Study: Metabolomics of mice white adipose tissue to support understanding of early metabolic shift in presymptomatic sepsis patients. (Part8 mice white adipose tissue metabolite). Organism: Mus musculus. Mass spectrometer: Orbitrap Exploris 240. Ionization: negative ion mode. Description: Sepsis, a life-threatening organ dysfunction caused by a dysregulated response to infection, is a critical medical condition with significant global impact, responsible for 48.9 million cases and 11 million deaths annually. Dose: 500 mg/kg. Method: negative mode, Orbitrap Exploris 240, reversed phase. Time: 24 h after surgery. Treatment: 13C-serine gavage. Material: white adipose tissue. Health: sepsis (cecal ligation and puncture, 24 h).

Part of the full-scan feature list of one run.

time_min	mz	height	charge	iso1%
6.10	185.884	4.8e4	-	-
6.10	168.876	3.3e4	-	-
6.11	240.855	8.5e4	-	-
6.11	212.002	5.9e4	-	-
6.11	374.078	4.2e4	-	-
6.11	114.918	3.4e4	-	-
6.12	153.900	1.4e5	-	-
6.12	318.798	6.3e4	-	-
6.12	199.887	5.5e4	-	-
6.14	346.162	1.4e5	-	-
6.14	210.885	6.6e4	-	-
6.15	247.885	3.1e4	-	-
6.15	277.877	3.1e4	-	-
6.16	203.082	1.1e5	-	-
6.16	875.420	1.0e5	-	-
6.16	348.005	8.5e4	-	-
6.16	349.013	6.9e4	-	-
6.16	285.909	4.8e4	-	-
6.16	298.835	4.7e4	-	-
6.17	145.051	5.6e4	-	-
6.18	916.479	9.1e4	2	94
6.18	859.407	7.3e4	2	85
6.19	117.056	1.2e5	-	-
6.19	190.054	7.1e4	-	-
6.19	243.033	3.7e4	-	-
6.20	265.119	1.8e5	-	-
6.20	235.109	1.0e5	-	-
6.21	129.056	1.2e5	-	-
6.21	155.897	5.5e4	-	-
6.21	330.167	5.0e4	-	-
6.23	758.442	1.6e5	-	-
6.23	189.858	1.4e5	-	-
6.23	470.226	5.9e4	-	-
6.23	401.204	5.6e4	-	-
6.23	136.872	5.1e4	-	-
6.23	242.852	5.1e4	-	-
6.23	214.880	3.8e4	-	-
6.24	238.858	1.3e5	-	-
6.24	158.847	4.7e4	-	-
6.24	174.829	4.4e4	-	-
6.25	174.865	4.5e4	-	-
6.26	293.114	1.7e5	-	-
6.26	141.868	6.6e4	-	-
6.26	322.141	3.8e4	-	-
6.27	324.835	4.2e4	-	-
6.29	134.875	4.7e4	-	-
6.30	293.883	1.5e5	-	-
6.30	282.989	1.1e5	-	-
6.30	314.892	4.8e4	-	-
6.30	324.920	4.7e4	-	-
6.30	379.930	4.7e4	-	-
6.30	309.947	3.4e4	-	-
6.30	369.901	3.0e4	-	-
6.32	295.881	3.5e4	-	-
6.33	374.078	1.3e5	-	-
6.33	364.049	1.1e5	-	-
6.33	349.836	7.1e4	-	-
6.33	972.014	6.8e4	-	-
6.33	212.882	4.6e4	-	-
6.34	214.867	3.4e4	-	-
6.35	201.889	1.6e5	-	-
6.35	422.157	7.9e4	-	-
6.36	148.879	1.3e5	-	-
6.36	233.861	1.1e5	-	-
6.36	165.019	1.1e5	-	-
6.36	228.846	8.7e4	-	-
6.36	588.216	8.5e4	-	-
6.36	121.029	4.7e4	-	-
6.38	157.872	1.8e5	-	-
6.38	197.890	1.6e5	-	-
6.38	138.907	1.4e5	-	-
6.38	210.867	6.3e4	-	-
6.38	586.824	5.0e4	-	-
6.38	130.875	4.7e4	-	-
6.38	136.984	3.1e4	-	-
6.40	948.954	7.0e4	-	-
6.40	340.836	4.0e4	-	-
6.40	670.785	4.0e4	-	-
6.40	193.839	3.2e4	-	-
6.40	191.932	3.1e4	-	-
6.41	224.895	9.9e4	-	-
6.41	161.894	3.3e4	-	-
6.41	176.979	3.2e4	-	-
6.41	269.877	3.1e4	-	-
6.42	238.875	1.5e5	-	-
6.42	203.886	1.0e5	-	-
6.42	248.904	9.3e4	-	-
6.42	169.925	8.3e4	-	-
6.42	289.934	7.2e4	-	-
6.42	163.897	3.8e4	-	-
6.42	226.892	3.3e4	-	-
6.43	213.915	1.6e5	-	-
6.43	279.906	8.6e4	-	-
6.43	159.897	5.0e4	-	-
6.43	193.857	3.2e4	-	-
6.44	214.926	3.5e4	-	-
6.44	289.895	3.3e4	-	-
6.45	293.151	7.6e4	-	-
6.45	235.858	6.7e4	-	-
6.45	394.817	3.1e4	-	-
6.46	248.887	1.6e5	-	-
6.46	207.919	1.2e5	-	-
6.46	684.833	7.7e4	-	-
6.46	250.884	5.9e4	-	-
6.46	265.877	4.0e4	-	-
6.46	367.013	4.0e4	-	-
6.46	191.842	3.0e4	-	-
6.47	213.964	1.4e5	-	-
6.47	246.992	1.1e5	-	-
6.49	562.300	1.7e5	-	-
6.49	269.975	7.1e4	-	-
6.49	973.023	6.7e4	2	139
6.49	220.896	4.8e4	-	-
6.49	261.864	4.3e4	-	-
6.49	271.972	3.1e4	-	-
6.50	654.353	5.0e4	-	-
6.51	456.294	1.8e5	-	-
6.51	271.166	7.1e4	-	-
6.51	209.923	3.3e4	-	-
6.52	261.138	3.2e4	-	-
6.53	257.049	5.8e4	-	-
6.53	275.906	5.3e4	-	-
6.53	271.893	4.1e4	-	-
6.53	187.842	3.6e4	-	-
6.53	206.855	3.5e4	-	-
6.55	332.165	1.3e5	-	-
6.55	785.898	5.9e4	2	79
6.56	343.199	8.0e4	-	-
6.56	486.257	4.0e4	-	-
6.56	385.246	3.3e4	-	-
6.58	444.197	7.9e4	-	-
6.58	664.313	5.3e4	-	-
6.59	195.874	7.2e4	-	-
6.60	243.171	1.6e5	-	-
6.60	270.971	6.0e4	-	-
6.60	303.926	4.3e4	-	-
6.60	146.935	3.4e4	-	-
6.61	580.256	1.6e5	-	-
6.61	456.294	1.5e5	-	-
6.61	300.193	6.8e4	-	-
6.62	725.316	1.0e5	2	72
6.62	371.266	7.2e4	-	-
6.62	715.382	5.5e4	-	-
6.63	399.273	1.1e5	-	-
6.64	133.907	7.8e4	-	-
6.64	178.880	5.0e4	-	-
6.64	505.801	3.1e4	-	-
6.65	243.890	1.5e5	-	-
6.65	234.924	9.2e4	-	-
6.65	377.183	6.2e4	-	-
6.66	316.188	6.6e4	-	-
6.66	245.887	5.4e4	-	-
6.68	193.877	1.9e5	-	-
6.68	149.887	1.7e5	-	-
6.68	182.897	1.6e5	-	-
6.68	271.929	6.5e4	-	-
6.68	344.183	4.5e4	-	-
6.68	321.872	3.5e4	-	-
6.69	253.919	1.3e5	-	-
6.69	163.929	1.0e5	-	-
6.69	151.884	6.5e4	-	-
6.69	204.897	5.8e4	-	-
6.70	243.171	1.3e5	-	-
6.70	358.198	1.0e5	-	-
6.70	628.344	7.8e4	2	69
6.70	227.038	3.0e4	-	-
6.71	295.112	1.0e5	-	-
6.71	774.893	3.5e4	-	-
6.72	192.993	1.8e5	-	-
6.72	334.177	7.0e4	-	-
6.72	621.741	6.7e4	2	75
6.72	178.904	3.8e4	-	-
6.72	327.831	3.7e4	-	-
6.73	692.325	1.1e5	2	68
6.73	392.183	9.3e4	-	-
6.73	451.220	6.0e4	-	-
6.73	152.978	5.2e4	-	-
6.73	333.904	4.1e4	-	-
6.73	290.009	3.1e4	-	-
6.74	341.935	1.4e5	-	-
6.74	331.907	1.1e5	-	-
6.74	371.230	5.2e4	-	-
6.74	364.188	4.2e4	-	-
6.75	121.029	1.2e5	-	-
6.75	452.238	9.9e4	-	-
6.75	889.895	9.2e4	2	117
6.75	401.241	8.3e4	-	-
6.75	374.221	6.8e4	-	-
6.75	133.907	6.4e4	-	-
6.75	809.364	4.4e4	2	88
6.75	154.974	4.0e4	-	-
6.76	146.966	5.6e4	-	-
6.76	384.251	3.9e4	-	-
6.77	207.012	9.3e4	-	-
6.77	219.951	4.2e4	-	-
6.79	604.300	1.7e5	2	58
6.79	516.304	1.2e5	-	-
6.79	168.989	4.3e4	-	-
6.79	357.011	3.2e4	-	-
6.80	159.066	1.1e5	-	-
